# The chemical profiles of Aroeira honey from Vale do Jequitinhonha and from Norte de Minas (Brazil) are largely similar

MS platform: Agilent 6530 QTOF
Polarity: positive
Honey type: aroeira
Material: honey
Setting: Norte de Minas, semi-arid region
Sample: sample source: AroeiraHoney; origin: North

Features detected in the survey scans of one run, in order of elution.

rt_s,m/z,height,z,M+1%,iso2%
660,308.089,1.1e3,-,-,-
660,275.118,9.0e2,-,-,-
660,453.347,8.8e2,-,-,-
660,321.131,2.7e3,-,-,-
660,475.326,1.4e3,-,-,-
660,135.042,1.3e3,-,-,-
660,361.147,1.1e3,-,-,-
660,207.031,1.0e3,-,-,-
661,348.089,1.3e3,-,-,-
661,279.157,1.1e3,-,-,-
661,167.110,1.0e3,-,-,-
661,243.942,1.0e3,-,-,-
661,234.147,1.3e3,-,-,-
661,943.996,9.1e2,-,-,-
662,247.131,1.6e3,-,-,-
662,327.136,1.1e3,-,-,-
662,104.108,9.2e2,-,-,-
662,355.173,2.2e3,-,-,-
662,209.113,1.1e3,-,-,-
662,204.889,8.5e2,-,-,-
663,333.157,2.7e3,-,-,-
663,329.172,2.2e3,1,31,-
663,323.140,1.7e3,-,-,-
663,274.175,1.3e3,-,-,-
663,391.282,1.2e3,-,-,-
663,216.979,9.4e2,-,-,-
663,111.091,1.3e3,-,-,-
663,179.069,1.2e3,-,-,-
663,334.156,1.0e3,-,-,-
663,350.106,9.9e2,-,-,-
663,118.065,9.6e2,-,-,-
663,428.106,9.1e2,-,-,-
664,118.918,2.6e3,-,-,-
664,109.075,2.0e3,-,-,-
664,487.216,1.8e3,-,-,-
664,398.144,1.1e3,-,-,-
664,194.860,9.6e2,-,-,-
664,102.091,8.8e2,-,-,-
664,245.090,1.6e3,-,-,-
664,149.096,8.9e2,-,-,-
665,137.965,1.1e3,-,-,-
665,273.095,1.0e3,-,-,-
665,473.828,8.7e2,-,-,-
665,365.113,2.7e3,-,-,-
665,228.066,1.6e3,-,-,-
665,348.123,1.4e3,-,-,-
665,345.152,1.4e3,-,-,-
665,273.100,8.6e2,-,-,-
666,365.107,2.1e3,-,-,-
666,228.069,1.4e3,-,-,-
666,126.968,1.4e3,-,-,-
666,351.137,1.3e3,-,-,-
666,133.930,1.2e3,-,-,-
666,194.118,1.0e3,-,-,-
666,375.191,9.1e2,-,-,-
666,133.101,1.2e3,-,-,-
666,169.141,1.2e3,-,-,-
666,349.183,8.6e2,-,-,-
667,261.130,1.4e3,-,-,-
667,305.099,1.1e3,-,-,-
667,247.086,2.1e3,-,-,-
667,285.129,1.7e3,-,-,-
667,344.149,1.1e3,-,-,-
667,162.114,1.1e3,-,-,-
668,285.132,1.6e3,-,-,-
668,363.116,1.2e3,-,-,-
668,414.267,1.1e3,-,-,-
668,361.185,9.3e2,-,-,-
668,118.065,8.9e2,-,-,-
668,217.051,1.6e3,-,-,-
668,186.149,1.3e3,-,-,-
668,221.086,1.2e3,-,-,-
668,289.126,1.2e3,-,-,-
668,401.178,1.1e3,-,-,-
668,141.091,9.7e2,-,-,-
668,251.130,9.5e2,-,-,-
669,100.957,2.1e3,-,-,-
669,150.127,1.7e3,-,-,-
669,382.146,1.0e3,-,-,-
669,657.367,3.1e3,1,47,-
669,340.179,3.1e3,-,-,-
669,201.124,1.5e3,-,-,-
669,444.242,1.5e3,-,-,-
669,370.138,1.4e3,-,-,-
669,234.148,1.1e3,-,-,-
669,303.143,1.0e3,-,-,-
669,165.057,9.1e2,-,-,-
670,683.324,2.0e3,1,52,-
670,287.146,1.8e3,-,-,-
670,151.112,1.8e3,-,-,-
670,274.171,1.6e3,-,-,-
670,120.045,1.5e3,-,-,-
670,201.079,1.5e3,-,-,-
670,267.116,1.5e3,-,-,-
670,148.041,1.2e3,-,-,-
670,132.102,1.0e3,-,-,-
670,133.050,9.7e2,-,-,-
670,348.162,1.6e3,-,-,-
670,182.190,1.4e3,-,-,-
670,548.329,9.9e2,-,-,-
670,152.903,9.2e2,-,-,-
671,165.091,2.2e3,-,-,-
671,362.217,2.1e3,-,-,-
671,153.092,1.9e3,-,-,-
671,150.111,1.3e3,-,-,-
671,348.090,1.1e3,-,-,-
671,335.144,9.9e2,-,-,-
671,313.173,9.7e2,-,-,-
671,299.111,9.1e2,-,-,-
671,331.178,8.6e2,-,-,-
671,265.025,1.2e3,-,-,-
671,248.092,1.2e3,-,-,-
671,483.181,1.2e3,-,-,-
671,269.140,1.1e3,-,-,-
671,109.029,9.2e2,-,-,-
671,112.007,9.0e2,-,-,-
671,445.173,8.5e2,-,-,-
672,387.163,3.1e3,-,-,-
672,333.155,3.0e3,-,-,-
672,365.112,1.5e3,-,-,-
672,229.141,1.4e3,-,-,-
672,305.064,1.2e3,-,-,-
672,347.169,1.1e3,-,-,-
672,311.142,9.5e2,-,-,-
672,251.089,2.3e3,-,-,-
672,350.103,1.2e3,-,-,-
672,217.105,9.8e2,-,-,-
673,160.991,2.3e3,-,-,-
673,348.083,1.2e3,-,-,-
673,182.191,1.8e3,-,-,-
673,198.127,1.6e3,-,-,-
673,299.141,1.4e3,-,-,-
673,321.130,1.3e3,-,-,-
673,261.045,1.1e3,-,-,-
673,167.107,1.0e3,-,-,-
673,163.120,9.9e2,-,-,-
673,303.150,9.1e2,-,-,-
673,473.831,8.8e2,-,-,-
674,149.058,1.9e3,-,-,-
674,111.089,1.1e3,-,-,-
674,307.109,1.1e3,-,-,-
674,231.148,9.0e2,-,-,-
674,382.152,9.0e2,-,-,-
674,162.112,1.1e3,-,-,-
674,125.096,9.3e2,-,-,-
675,365.105,1.6e3,-,-,-
675,321.127,1.3e3,-,-,-
675,261.131,1.3e3,-,-,-
675,255.084,1.0e3,-,-,-
675,133.064,9.0e2,-,-,-
675,144.045,2.0e3,-,-,-
675,118.066,1.6e3,-,-,-
675,371.168,1.5e3,-,-,-
675,167.035,1.2e3,-,-,-
675,111.011,8.5e2,-,-,-
676,274.170,9.3e2,-,-,-
676,441.802,1.4e3,-,-,-
676,100.933,1.4e3,-,-,-
676,268.067,9.8e2,-,-,-
676,200.000,9.7e2,-,-,-
676,285.126,8.9e2,-,-,-
677,239.128,1.8e3,-,-,-
677,136.112,1.8e3,-,-,-
677,122.133,1.3e3,-,-,-
677,211.064,1.1e3,-,-,-
677,121.029,2.8e3,-,-,-
677,253.104,1.7e3,-,-,-
677,382.149,1.3e3,-,-,-
677,215.129,1.1e3,-,-,-
677,242.151,1.0e3,-,-,-
677,335.140,9.7e2,-,-,-
678,279.157,1.3e3,-,-,-
678,195.100,1.1e3,-,-,-
678,209.116,1.1e3,-,-,-
678,391.284,1.0e3,-,-,-
678,299.110,1.4e3,-,-,-
678,446.174,1.4e3,-,-,-
678,273.101,1.2e3,-,-,-
678,211.133,1.1e3,-,-,-
678,159.086,1.0e3,-,-,-
679,449.791,1.4e3,-,-,-
679,121.101,1.2e3,-,-,-
679,128.143,1.2e3,-,-,-
679,149.096,1.2e3,-,-,-
679,111.045,1.0e3,-,-,-
679,271.152,1.6e3,-,-,-
679,265.022,1.2e3,-,-,-
679,153.133,1.2e3,-,-,-
680,179.069,1.2e3,-,-,-
680,368.070,1.1e3,-,-,-
680,151.075,9.5e2,-,-,-
681,362.192,3.2e3,-,-,-
681,141.092,1.9e3,-,-,-
681,388.165,1.4e3,-,-,-
681,701.393,1.3e3,-,-,-
681,289.128,1.1e3,-,-,-
681,456.183,2.3e3,-,-,-
681,370.174,1.8e3,-,-,-
681,149.115,1.1e3,-,-,-
681,194.120,1.1e3,-,-,-
